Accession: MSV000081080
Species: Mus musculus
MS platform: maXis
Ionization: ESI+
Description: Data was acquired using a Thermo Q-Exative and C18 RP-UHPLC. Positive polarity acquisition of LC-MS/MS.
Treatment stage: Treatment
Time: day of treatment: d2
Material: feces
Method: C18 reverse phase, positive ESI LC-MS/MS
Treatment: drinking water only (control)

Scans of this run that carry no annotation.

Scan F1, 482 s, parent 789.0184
81.028=2
99.079=3
108.086=3
109.099=2
115.074=3
117.094=4
133.090=5
137.103=3
157.101=3
157.124=4
255.157=3
286.088=4
286.162=3
291.213=3
343.221=3
372.159=3
496.837=3
548.784=3
603.414=5
626.363=3
673.461=3
699.973=6
722.524=3
785.969=5
786.465=4
786.597=3
786.975=5
789.019=100

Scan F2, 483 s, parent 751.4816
87.043=2
108.082=4
115.075=2
117.094=4
119.077=2
157.104=2
157.126=2
175.131=3
178.123=2
187.136=2
233.175=3
266.185=2
283.181=2
327.202=2
341.198=2
377.174=3
407.218=2
435.244=2
447.290=2
505.325=2
564.709=2
704.159=2
722.481=3
722.973=5
723.473=2
724.465=2
749.470=3
751.481=100

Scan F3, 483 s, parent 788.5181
87.043=2
117.091=4
133.086=2
175.131=2
176.133=2
188.099=2
197.113=4
244.166=3
279.227=2
313.199=3
389.242=3
419.203=2
445.267=3
447.290=2
510.121=2
625.403=3
685.411=2
710.896=2
718.965=2
724.442=2
751.469=2
755.457=3
782.507=2
784.977=2
785.486=4
785.958=3
786.090=2
788.517=100

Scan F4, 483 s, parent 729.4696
103.033=3
108.088=2
115.075=2
117.091=2
118.094=1
133.083=4
157.122=2
158.075=1
233.175=2
333.150=1
380.233=1
389.256=2
391.189=2
391.259=1
416.314=1
459.444=1
507.273=2
545.362=2
563.369=1
644.109=1
667.825=1
700.460=4
700.965=2
701.480=2
701.982=2
721.173=2
727.402=2
729.469=100

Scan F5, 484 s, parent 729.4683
61.927=1
87.043=2
103.037=1
115.076=3
117.055=1
137.103=1
165.084=1
173.081=1
175.131=1
233.171=1
313.196=2
325.212=2
333.153=1
337.207=1
391.191=2
424.290=1
447.297=1
507.287=2
623.367=1
626.338=1
653.406=1
681.392=1
700.464=4
700.955=3
701.463=1
711.448=1
727.454=2
729.467=100

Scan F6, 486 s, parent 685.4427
103.038=1
108.087=2
117.091=2
157.119=1
175.133=2
210.149=1
213.154=1
291.216=1
313.212=2
325.210=1
361.182=2
371.250=2
379.353=1
385.209=1
414.993=1
419.222=2
447.304=1
593.361=1
608.006=1
625.756=1
649.422=3
651.398=1
656.445=2
656.928=4
657.441=2
657.941=1
683.928=1
685.442=100

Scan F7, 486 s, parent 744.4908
89.056=2
90.980=2
110.972=2
133.089=2
137.110=2
142.939=2
157.110=2
175.131=4
234.180=1
236.124=2
302.138=2
303.134=2
331.205=2
339.883=2
353.287=2
363.180=2
551.339=2
707.455=4
708.456=2
709.004=2
721.856=2
725.439=2
735.395=2
736.662=2
740.447=2
740.971=3
741.459=2
744.493=100

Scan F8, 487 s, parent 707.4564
87.043=3
108.083=2
115.076=1
117.093=3
133.085=2
157.108=4
175.134=5
204.112=2
261.831=2
347.169=2
357.139=1
384.236=2
429.288=2
505.335=2
516.426=1
545.367=2
577.302=2
635.350=1
651.409=1
659.890=2
671.452=2
678.454=4
678.948=3
679.462=4
679.956=3
704.443=2
705.440=1
707.455=100

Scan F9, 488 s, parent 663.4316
80.953=2
99.083=3
103.039=4
108.086=2
108.103=2
117.093=3
175.139=2
177.116=2
231.132=2
233.172=4
240.087=2
259.112=3
325.205=3
353.175=2
375.203=2
415.228=2
433.234=2
433.305=2
434.248=2
545.882=2
561.869=2
613.942=2
627.911=2
630.080=2
634.426=3
634.929=4
661.451=2
663.429=100

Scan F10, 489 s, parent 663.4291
117.090=2
123.095=1
133.083=1
137.112=1
159.138=1
173.131=1
182.130=1
186.123=1
233.175=2
259.155=1
305.245=2
317.168=1
337.268=1
338.272=1
353.253=1
360.211=1
375.200=2
433.238=2
469.270=1
582.645=1
596.842=1
603.411=3
619.738=1
634.420=5
634.935=4
635.423=1
649.570=1
663.429=100

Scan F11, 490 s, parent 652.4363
81.032=13
99.077=11
103.038=17
108.084=23
117.090=14
124.043=11
133.087=11
161.083=24
179.101=14
254.104=11
256.159=11
313.203=20
337.270=100
338.271=20
357.182=16
375.199=29
433.243=13
434.250=13
491.281=20
549.317=24
563.374=13
583.397=13
596.386=12
607.362=19
619.386=17
648.892=16
649.429=13
650.093=12

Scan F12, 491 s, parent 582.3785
117.091=20
118.091=9
133.084=12
175.134=13
285.168=13
289.058=9
301.147=16
310.701=9
327.183=10
330.891=9
366.695=9
389.260=11
390.252=11
445.271=9
447.286=14
543.333=9
576.881=11
579.362=11
579.690=16
582.375=100

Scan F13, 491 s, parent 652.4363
103.040=100
104.045=29
115.074=26
117.089=73
118.079=26
131.065=28
140.959=33
157.086=26
175.129=38
186.123=25
192.115=26
273.148=26
301.155=26
313.194=34
330.063=27
337.269=64
359.268=26
433.233=88
505.330=29
519.751=26
549.325=29
584.389=26
596.408=27
596.726=26
619.391=38
636.639=26
649.394=30
649.433=32

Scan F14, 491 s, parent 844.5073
99.080=6
117.092=4
186.123=4
197.068=4
215.142=4
314.219=3
366.114=4
371.239=4
389.248=4
424.170=4
482.206=3
540.241=4
656.333=3
661.960=3
690.479=5
758.019=9
833.008=4
833.512=13
834.498=4
839.538=4
840.054=4
840.552=12
840.984=3
841.048=11
841.502=8
841.567=4
841.997=10
844.506=100

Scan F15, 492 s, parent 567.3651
115.074=6
117.095=6
144.075=7
147.001=7
157.128=7
158.966=9
173.076=6
211.101=6
219.019=7
305.200=6
327.221=6
353.183=6
362.853=6
389.249=8
393.224=6
411.726=7
447.293=7
477.780=6
491.830=6
565.346=13
565.705=10
567.361=100

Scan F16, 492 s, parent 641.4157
108.084=3
117.091=6
147.068=4
219.170=4
233.171=8
250.159=3
300.168=4
302.951=4
313.194=3
389.214=4
410.259=4
452.803=3
477.296=7
483.310=3
502.802=4
551.340=5
553.031=3
581.364=4
581.722=3
596.707=4
604.492=4
612.409=12
612.913=15
613.430=5
619.101=4
621.385=8
634.431=3
641.417=100

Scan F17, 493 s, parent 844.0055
117.091=7
150.097=3
175.132=4
210.057=5
244.174=3
368.125=3
406.152=4
482.216=4
540.235=7
563.374=3
603.415=5
714.393=3
719.983=3
757.521=7
758.015=14
758.523=6
759.015=3
832.631=3
833.013=6
834.015=8
834.509=7
839.553=5
840.052=30
840.560=37
841.053=12
841.547=6
842.046=3
844.006=100

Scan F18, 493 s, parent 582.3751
170.094=10
175.132=9
177.119=9
194.107=9
222.902=14
234.137=10
269.139=9
301.143=11
354.099=9
388.801=9
445.272=9
455.269=9
503.319=9
522.007=9
527.676=10
535.749=9
552.353=11
559.671=11
562.180=12
563.373=11
579.356=9
580.022=9
580.368=10
582.376=100

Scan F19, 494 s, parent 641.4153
99.084=2
110.111=2
117.088=4
283.264=2
302.169=2
327.226=5
331.207=4
349.189=3
375.218=2
388.699=2
393.125=2
434.001=2
447.255=2
451.831=2
462.803=2
503.314=2
542.257=2
560.762=2
576.176=2
612.408=10
612.916=8
613.391=3
613.422=2
613.922=2
620.670=2
622.399=2
631.463=2
641.416=100

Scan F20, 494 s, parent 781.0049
83.085=2
101.093=2
103.045=2
108.084=8
115.073=3
117.091=4
133.083=2
175.132=4
186.123=3
234.182=2
246.116=2
259.133=2
319.143=2
335.252=2
339.218=2
374.210=2
377.187=3
389.252=3
451.219=2
455.791=2
561.358=2
563.019=2
725.426=2
744.992=2
751.499=3
751.992=3
752.502=3
781.004=100

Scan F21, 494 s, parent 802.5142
87.047=3
99.080=4
115.074=3
117.093=3
151.058=3
202.103=2
240.112=2
313.199=4
331.948=2
351.910=2
389.254=2
449.282=3
487.308=4
562.359=3
563.381=4
621.363=3
621.429=2
661.461=3
699.788=2
711.398=3
742.843=3
768.268=2
769.459=3
774.011=2
799.475=3
800.502=3
801.010=2
802.514=100

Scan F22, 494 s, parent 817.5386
108.085=5
117.093=5
128.960=4
135.099=3
161.108=3
166.097=3
175.134=4
244.159=3
313.201=3
389.239=4
487.335=3
569.552=3
639.371=4
719.493=3
728.488=4
728.987=4
743.466=3
780.998=3
810.438=3
812.005=3
813.487=3
813.995=3
814.508=4
814.982=9
815.486=6
815.680=3
815.983=3
817.536=100

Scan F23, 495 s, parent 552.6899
47.058=8
89.060=7
91.056=7
110.058=7
117.092=16
157.121=6
175.134=7
220.932=9
247.065=8
256.258=8
359.217=7
371.243=8
389.246=9
437.923=9
447.291=8
454.141=7
487.312=8
519.318=10
519.811=7
528.006=7
535.321=15
547.649=8
550.367=8
550.701=7
551.011=11
552.689=100

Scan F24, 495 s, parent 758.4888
81.075=1
99.086=1
103.039=2
108.086=1
117.092=2
175.132=3
233.175=2
235.116=2
255.158=2
329.208=1
389.249=1
391.191=1
505.317=1
507.265=1
545.359=1
555.286=1
563.384=1
574.912=1
709.010=1
722.004=2
722.496=1
729.487=3
729.989=3
730.491=2
730.993=1
737.910=1
739.445=1
758.490=100

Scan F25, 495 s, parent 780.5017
115.074=3
117.092=2
133.085=2
165.099=2
170.883=2
186.104=2
195.155=2
206.134=2
210.088=2
235.118=2
294.969=2
318.150=2
319.140=2
447.290=3
465.265=3
493.261=4
507.332=2
614.445=3
621.418=2
629.746=2
674.923=2
725.437=3
744.500=3
751.492=3
751.997=3
755.482=3
777.478=4
780.500=100

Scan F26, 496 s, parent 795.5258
103.076=2
117.092=7
130.091=2
131.074=2
133.086=5
175.133=3
197.123=2
233.175=4
313.191=3
349.180=2
363.149=3
371.236=2
447.342=2
563.359=2
620.546=2
639.410=2
697.428=2
703.468=2
712.800=2
744.447=2
758.482=2
791.488=2
791.983=4
792.491=3
792.986=4
793.477=2
793.999=3
795.527=100

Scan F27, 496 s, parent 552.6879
100.027=12
155.008=10
158.970=17
166.089=10
175.135=9
195.117=9
225.972=10
233.006=11
243.134=10
259.110=10
310.873=10
340.866=11
347.097=10
363.315=11
388.220=10
389.261=10
393.206=12
409.190=11
411.240=9
463.809=11
468.775=9
511.388=9
519.330=10
519.589=10
533.010=9
534.808=9
550.006=11
552.689=100

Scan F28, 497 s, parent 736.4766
99.080=1
103.041=1
108.089=2
117.089=2
157.107=1
186.125=1
255.155=1
329.165=1
331.213=1
390.033=1
405.210=2
419.223=1
435.331=1
447.294=1
463.265=1
505.344=1
637.395=1
664.111=1
678.773=1
691.096=1
700.970=1
707.477=2
707.971=4
708.462=1
709.974=1
729.601=1
736.474=100

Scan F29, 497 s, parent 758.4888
87.043=3
117.093=3
121.107=2
131.074=2
186.119=2
233.175=2
251.147=2
274.155=2
313.199=2
331.213=2
333.146=3
360.422=2
371.242=2
389.248=2
391.191=2
425.315=2
503.301=2
507.279=2
537.339=2
623.361=2
695.771=2
711.455=2
721.470=2
729.483=2
729.990=2
730.488=2
755.449=2
758.489=100

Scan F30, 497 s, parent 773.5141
89.060=1
103.072=2
108.085=2
117.089=2
157.122=2
158.963=1
159.141=1
175.132=2
302.179=1
332.238=2
334.241=2
371.241=1
421.235=1
422.237=1
537.327=1
595.357=1
606.674=1
612.908=1
646.650=1
712.467=2
718.757=1
736.480=2
736.967=2
737.471=3
769.483=3
770.484=1
771.495=2
773.512=100

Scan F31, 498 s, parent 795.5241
115.081=3
117.092=5
139.124=2
151.976=2
157.105=3
157.121=3
193.114=2
195.153=3
215.146=3
244.161=4
291.214=4
313.198=3
582.794=3
597.863=2
609.379=3
644.120=3
697.427=3
737.472=3
742.269=3
755.473=4
756.959=3
758.477=4
758.996=3
781.504=2
792.041=3
792.491=4
793.970=3
795.523=100

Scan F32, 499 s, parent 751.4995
99.078=2
103.042=1
108.087=3
117.090=1
124.081=1
151.088=2
157.114=1
175.134=2
215.149=1
233.178=2
313.198=2
333.188=2
345.187=2
358.858=1
377.223=2
551.341=2
609.404=1
623.383=1
667.431=2
709.082=2
714.462=2
714.955=4
725.467=1
743.916=1
747.973=2
748.464=4
749.755=1
751.498=100

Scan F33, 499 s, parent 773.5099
79.065=2
117.090=4
133.084=4
173.139=2
175.134=2
176.139=4
186.126=3
197.112=2
209.110=2
219.101=2
240.914=3
242.989=2
382.240=3
396.091=2
447.285=4
493.281=2
505.330=3
577.137=2
707.386=2
707.478=3
708.989=2
736.485=3
736.963=3
737.478=4
769.480=3
770.486=3
770.969=2
773.512=100

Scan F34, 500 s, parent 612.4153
117.092=2
186.124=1
213.050=1
233.177=1
331.207=1
371.235=1
389.252=1
447.289=2
447.369=1
453.787=1
468.915=1
505.332=2
506.328=1
542.310=1
545.365=1
556.686=1
582.321=1
584.319=1
588.516=1
599.043=1
610.694=1
612.414=100

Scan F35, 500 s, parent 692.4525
87.044=1
103.038=1
117.091=2
124.077=1
175.136=2
204.150=2
219.099=1
233.175=2
331.210=2
357.191=1
375.196=2
433.242=2
433.282=1
433.738=1
476.310=1
491.285=2
505.329=2
551.333=1
594.715=1
662.439=1
663.449=4
663.944=2
664.452=1
664.703=1
668.054=1
689.452=2
689.774=2
692.451=100

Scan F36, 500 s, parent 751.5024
97.071=3
100.085=2
117.091=4
133.081=2
133.099=2
157.119=3
177.113=2
208.114=2
213.111=2
316.109=2
392.201=2
429.285=3
505.331=2
520.321=2
609.275=2
645.071=2
668.426=2
714.457=5
714.961=3
715.463=4
721.449=3
725.462=2
727.423=2
739.496=2
745.004=2
748.963=3
749.497=3
751.501=100

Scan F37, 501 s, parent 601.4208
99.079=37
103.040=45
117.091=78
175.136=70
215.164=22
273.170=38
313.199=56
314.207=22
331.207=98
371.241=29
387.237=25
389.257=100
390.255=33
404.221=25
429.274=24
433.249=25
447.298=67
448.304=34
487.330=38
503.307=24
505.337=52
525.302=22
545.365=28
551.338=26
563.378=59
583.324=33
599.037=26
599.682=67

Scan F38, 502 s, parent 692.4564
87.044=2
103.040=5
108.087=3
117.091=6
161.115=2
175.137=2
317.177=2
341.237=2
363.148=2
375.205=3
405.245=3
433.242=3
447.292=3
447.838=2
487.343=2
540.689=2
549.339=2
561.387=2
577.363=2
603.412=3
630.740=3
635.109=2
663.460=4
663.957=4
664.448=3
665.419=2
665.459=2
692.455=100

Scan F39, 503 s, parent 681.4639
87.048=14
103.042=22
108.091=15
115.078=19
117.090=14
133.090=13
175.136=31
186.130=12
305.159=16
313.214=14
327.231=23
331.215=21
351.248=19
375.206=13
376.197=19
380.260=13
427.356=13
433.242=37
492.297=16
547.316=13
549.328=19
620.069=21
620.748=15
665.410=14
678.762=14
679.102=18
679.440=100
679.770=55

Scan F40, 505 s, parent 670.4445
115.075=2
144.081=2
157.123=3
175.138=3
233.170=2
331.210=2
383.992=2
389.218=3
419.268=3
437.235=2
447.265=2
477.313=2
487.314=2
505.346=2
535.362=2
550.899=2
603.412=3
610.074=3
615.409=2
641.445=6
641.942=6
642.452=2
667.411=2
668.071=3
668.234=2
668.410=3
668.748=3
670.446=100

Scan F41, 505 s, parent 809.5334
103.039=3
157.105=3
175.139=3
190.073=2
190.136=2
233.179=2
235.159=2
244.177=2
255.165=2
317.204=2
360.088=2
377.186=3
387.984=2
438.184=3
545.384=2
551.305=2
609.336=2
661.484=2
667.410=2
697.446=2
775.397=2
780.516=2
781.025=2
781.538=2
806.413=2
807.043=3
807.563=2
809.532=100

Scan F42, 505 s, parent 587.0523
115.075=10
124.089=9
144.082=19
196.089=8
267.039=8
331.217=12
358.844=9
371.306=8
389.252=11
447.300=10
481.966=9
491.833=11
520.319=9
521.337=9
532.025=8
562.055=9
563.375=10
584.384=8
585.054=11
587.054=100

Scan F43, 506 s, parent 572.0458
111.074=6
117.095=9
147.077=7
197.126=6
255.161=13
256.185=6
291.221=7
301.211=8
309.166=7
313.202=9
315.195=8
331.217=8
345.192=7
350.707=6
389.255=9
418.733=6
447.289=13
476.289=7
509.298=7
547.679=7
551.352=9
569.535=19
570.023=12
570.352=7
570.539=10
572.044=100

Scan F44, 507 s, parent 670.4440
117.090=3
266.932=2
273.089=2
331.213=2
351.247=3
382.111=3
389.213=2
416.940=2
419.264=2
447.257=2
473.099=2
500.194=2
535.353=2
541.684=2
557.356=2
565.491=2
610.090=2
610.742=3
611.398=2
641.438=6
641.942=3
642.446=5
663.094=2
667.422=3
667.740=2
668.067=3
668.408=4
670.444=100

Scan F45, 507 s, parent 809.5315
87.044=2
99.086=2
101.098=2
103.079=2
117.092=4
131.106=2
157.109=2
177.113=2
206.144=2
233.176=2
291.219=2
377.179=2
389.249=3
418.244=2
447.302=2
493.267=2
551.312=2
699.275=2
719.976=2
725.427=2
739.112=2
755.486=2
776.496=2
780.534=4
781.043=2
801.679=2
802.324=2
809.532=100

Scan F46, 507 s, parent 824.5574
87.052=3
101.064=2
117.093=3
133.083=2
158.091=2
166.096=2
175.130=3
186.127=4
224.081=2
233.173=2
291.215=2
389.253=2
403.237=2
447.300=4
505.339=2
581.354=2
639.396=2
755.488=2
787.530=2
788.027=2
788.522=3
816.866=2
821.019=2
821.521=4
821.997=3
822.496=4
823.008=3
824.555=100

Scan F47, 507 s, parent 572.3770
113.081=10
116.084=10
117.094=10
119.089=10
124.086=9
209.993=9
210.042=12
260.215=10
300.899=9
301.214=17
302.670=10
305.159=12
331.218=12
389.245=12
390.258=13
411.765=9
437.251=11
447.304=16
447.763=14
448.276=9
498.835=9
546.693=9
552.355=10
563.375=10
569.531=9
569.683=9
570.707=10
572.377=100

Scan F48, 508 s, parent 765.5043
103.040=2
108.086=3
115.078=2
117.093=2
151.093=1
175.136=1
233.176=1
255.131=1
291.222=2
389.257=1
405.212=3
439.195=1
447.301=1
463.249=1
521.329=1
563.385=1
579.370=1
583.366=1
603.409=1
637.382=1
695.412=1
708.033=1
725.476=1
736.495=2
737.003=4
753.458=1
762.479=1
765.504=100

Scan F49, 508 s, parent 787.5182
89.062=2
99.083=3
103.039=2
115.076=2
117.095=2
158.081=2
175.136=4
233.180=3
255.154=2
331.213=2
345.201=2
391.196=2
406.333=2
421.245=2
479.271=2
505.337=2
545.382=2
565.320=2
743.479=2
754.485=2
754.968=2
758.504=2
758.544=2
764.500=2
784.488=2
785.515=2
785.972=2
787.517=100

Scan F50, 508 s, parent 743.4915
99.085=1
108.087=2
109.092=1
115.075=2
117.091=4
161.080=1
175.135=3
233.177=3
239.136=1
361.186=2
389.257=2
419.224=1
447.281=2
470.477=1
477.309=1
488.239=1
540.361=1
564.403=1
593.358=2
652.394=2
683.776=1
688.117=1
711.455=1
714.480=2
714.533=2
714.989=2
740.112=1
743.490=100

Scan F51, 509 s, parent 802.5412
108.086=3
115.078=2
117.092=1
157.123=2
175.135=2
215.146=1
255.165=2
305.168=1
313.203=2
363.202=2
389.249=1
421.254=2
461.284=2
479.283=1
505.346=2
537.327=2
538.334=2
563.377=2
713.468=1
725.460=2
758.154=2
765.507=2
765.999=2
769.476=1
798.507=2
799.022=3
799.521=2
802.541=100
